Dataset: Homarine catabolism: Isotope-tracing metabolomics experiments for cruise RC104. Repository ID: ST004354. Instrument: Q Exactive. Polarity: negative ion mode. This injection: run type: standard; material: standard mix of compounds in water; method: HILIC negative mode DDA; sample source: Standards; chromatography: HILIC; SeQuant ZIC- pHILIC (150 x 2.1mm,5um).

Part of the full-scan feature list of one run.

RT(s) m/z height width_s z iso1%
1352 190.9741 4.8e4 62 - -
1352 61.0030 1.8e4 14 - -
1352 61.9920 1.4e4 8 - -
1352 122.0541 1.1e4 19 - -
1353 245.9134 1.6e4 24 - -
1353 258.9478 1.3e4 18 - -
1355 157.0105 1.8e4 22 - -
1355 149.0710 1.6e4 17 - -
1355 134.0443 1.5e4 13 - -
1355 117.9274 1.2e4 7 - -
1355 160.0700 1.2e4 22 - -
1355 262.9134 1.1e4 12 - -
1356 100.9979 2.5e4 17 - -
1356 192.9754 2.2e4 39 - -
1356 232.9238 1.9e4 9 - -
1356 119.0476 1.8e4 15 - -
1356 178.0725 1.7e4 30 - -
1356 157.0859 1.1e4 10 - -
1356 110.0364 1.1e4 9 - -
1357 145.0397 1.6e4 51 - -
1357 158.0543 1.3e4 12 - -
1357 228.9397 1.3e4 74 - -
1357 258.0993 1.3e4 12 - -
1359 106.0475 2.2e4 21 - -
1359 229.0727 1.1e4 12 - -
1359 182.0463 1.0e4 7 - -
1360 61.0031 1.5e4 28 - -
1360 90.9323 1.2e4 7 - -
1360 92.9660 1.1e4 9 - -
1361 212.2371 2.7e4 27 - -
1361 109.0224 1.8e4 24 - -
1361 108.0320 1.7e4 21 - -
1361 207.0517 1.6e4 13 - -
1361 259.0946 1.5e4 9 - -
1361 94.9975 1.3e4 20 - -
1361 120.0317 1.1e4 9 - -
1362 153.9833 3.2e4 36 - -
1362 194.9516 2.0e4 32 - -
1362 265.9097 1.1e4 15 - -
1362 258.9441 1.1e4 9 - -
